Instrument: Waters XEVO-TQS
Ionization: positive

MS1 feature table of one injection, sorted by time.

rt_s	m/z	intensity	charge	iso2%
769	258.671	2.0e7	-	-
769	116.036	2.0e7	-	-
769	115.720	1.9e7	-	-
769	258.924	1.9e7	-	-
769	299.912	1.9e7	-	-
769	201.048	1.9e7	-	-
769	258.734	1.8e7	-	-
769	258.545	1.8e7	-	-
769	201.111	1.8e7	-	-
769	200.542	1.7e7	-	-
769	258.418	1.6e7	-	-
769	127.042	1.6e7	-	-
769	116.226	1.5e7	-	-
770	158.732	4.5e7	-	-
770	158.921	4.5e7	-	-
770	258.608	1.8e7	-	-
770	126.726	1.7e7	-	-
770	126.852	1.7e7	-	-
770	127.168	1.4e7	-	-
771	130.837	4.8e7	-	-
771	130.900	4.5e7	-	-
771	130.964	4.4e7	-	-
771	131.027	4.4e7	-	-
771	130.647	4.2e7	-	-
771	130.521	4.0e7	-	-
771	131.153	3.6e7	-	-
771	171.825	3.0e7	-	-
771	131.280	2.0e7	-	-
771	208.575	1.1e7	-	-
772	158.479	3.8e7	-	-
772	131.090	3.7e7	-	-
772	130.584	3.6e7	-	-
772	131.217	2.6e7	-	-
772	130.394	2.6e7	-	-
772	159.364	1.3e7	-	-
773	158.985	4.3e7	-	-
773	158.542	4.0e7	-	-
773	159.111	3.9e7	-	-
773	147.283	1.2e7	-	-
774	171.382	1.4e7	-	-
776	130.711	4.2e7	-	-
776	130.774	4.0e7	-	-
776	159.174	3.6e7	-	-
776	130.458	3.1e7	-	-
776	158.415	3.1e7	-	-
776	158.352	2.2e7	-	-
776	208.828	1.5e7	-	-
776	209.018	1.3e7	-	-
776	209.081	1.3e7	-	-
776	208.765	1.3e7	-	-
776	208.512	1.2e7	-	-
777	158.858	4.5e7	-	-
777	209.144	1.0e7	-	-
777	167.144	7.8e6	-	-
778	158.795	4.4e7	-	-
778	236.912	1.2e7	-	-
778	208.701	1.1e7	-	-
778	186.879	1.0e7	-	-
778	158.289	5.8e6	-	-
778	166.448	5.5e6	-	-
779	159.048	4.5e7	-	-
779	158.605	4.2e7	-	-
779	158.668	3.9e7	-	-
779	159.238	2.7e7	-	-
779	102.184	1.1e7	-	-
780	159.301	1.5e7	-	-
780	236.975	1.4e7	-	-
780	117.807	8.7e6	-	-
780	200.226	6.6e6	-	-
781	236.722	1.3e7	-	-
781	236.406	1.2e7	-	-
781	236.469	1.1e7	-	-
781	236.343	8.8e6	-	-
781	186.942	8.6e6	-	-
781	237.165	8.1e6	-	-
782	236.849	1.4e7	-	-
782	236.786	1.4e7	-	-
782	237.228	6.2e6	-	-
782	101.551	5.2e6	-	-
783	236.659	1.3e7	-	-
783	236.280	6.1e6	-	-
783	187.132	5.9e6	-	-
783	185.045	5.0e6	-	-
784	236.596	1.3e7	-	-
784	159.870	5.3e6	-	-
784	135.708	4.6e6	-	-
785	117.681	9.7e6	-	-
785	303.897	3.3e6	-	-
786	275.686	5.1e6	-	-
786	275.876	4.0e6	-	-
786	271.575	3.5e6	-	-
788	184.792	3.9e6	-	-
789	117.491	4.6e6	-	-
790	237.039	1.2e7	-	-
790	303.581	3.3e6	-	-
791	143.298	3.3e6	-	-
791	110.470	3.2e6	-	-
791	173.976	2.5e6	-	-
792	237.102	1.3e7	-	-
792	279.102	3.5e6	-	-
792	250.701	2.9e6	-	-
793	118.376	5.4e6	-	-
793	278.975	3.3e6	-	-
793	249.689	3.1e6	-	-
793	304.656	3.0e6	-	-
793	250.954	2.9e6	-	-
793	126.662	2.3e6	-	-
794	102.247	4.8e6	-	-
794	258.608	2.3e6	-	-
795	250.765	3.2e6	-	-
795	304.023	3.1e6	-	-
796	249.753	2.4e6	-	-
797	117.617	7.8e6	-	-
797	173.280	4.0e6	-	-
797	186.373	3.9e6	-	-
797	200.795	3.4e6	-	-
797	130.141	2.8e6	-	-
797	278.533	2.4e6	-	-
797	130.015	2.3e6	-	-
798	114.771	3.8e6	-	-
798	135.897	2.6e6	-	-
798	251.966	2.5e6	-	-
798	878.865	2.5e6	-	-
800	278.786	3.2e6	-	-
800	171.319	2.4e6	-	-
800	286.819	2.3e6	-	-
801	159.933	3.4e6	-	-
801	159.680	2.3e6	-	-
802	187.259	2.9e6	-	-
802	114.897	2.7e6	-	-
803	96.554	2.5e6	-	-
804	185.045	3.9e6	-	-
805	234.825	2.6e6	-	-
805	250.891	2.3e6	-	-
805	140.388	2.3e6	-	-
806	879.688	3.0e6	-	-
806	279.102	2.6e6	-	-
806	135.834	2.6e6	-	-
806	880.067	2.3e6	-	-
807	118.440	2.8e6	-	-
807	880.320	2.4e6	-	-
807	139.313	2.3e6	-	-
808	278.722	3.2e6	-	-
808	209.777	2.7e6	-	-
808	264.680	2.4e6	-	-
808	249.879	2.3e6	-	-
809	182.325	2.8e6	-	-
809	129.825	2.7e6	-	-
809	309.843	2.7e6	-	-
809	114.644	2.6e6	-	-
809	126.346	2.3e6	-	-
810	155.885	2.6e6	-	-
812	278.912	3.4e6	-	-
813	880.004	3.0e6	-	-
813	200.289	2.5e6	-	-
813	155.696	2.3e6	-	-
814	160.060	2.7e6	-	-
814	167.271	2.4e6	-	-
815	880.194	2.8e6	-	-
815	102.247	2.4e6	-	-
815	303.770	2.3e6	-	-
815	276.002	2.3e6	-	-
816	880.130	2.4e6	-	-
816	827.504	2.3e6	-	-
817	102.057	2.6e6	-	-
817	144.373	2.5e6	-	-
817	115.214	2.2e6	-	-
818	156.455	3.4e6	-	-
819	183.337	3.2e6	-	-
819	309.969	2.5e6	-	-
820	880.257	3.0e6	-	-
820	184.729	2.4e6	-	-
822	309.590	2.6e6	-	-
825	129.699	2.8e6	-	-
826	237.545	2.3e6	-	-
826	878.802	2.3e6	-	-
826	97.060	2.2e6	-	-
827	264.617	2.8e6	-	-
827	279.039	2.4e6	-	-
828	102.120	2.6e6	-	-
829	879.624	2.3e6	-	-
829	180.744	2.3e6	-	-
829	265.060	2.3e6	-	-
830	309.779	3.2e6	-	-
832	252.093	2.3e6	-	-
833	138.870	2.6e6	-	-
833	184.476	2.5e6	-	-
835	186.373	2.6e6	-	-
835	200.226	2.3e6	-	-
837	279.102	2.4e6	-	-
839	880.130	3.2e6	-	-
841	114.708	3.3e6	-	-
841	251.903	2.7e6	-	-
842	879.941	2.6e6	-	-
842	130.015	2.3e6	-	-
843	142.602	2.8e6	-	-
844	126.346	3.2e6	-	-
844	278.469	2.6e6	-	-
844	880.383	2.3e6	-	-
845	209.966	2.5e6	-	-
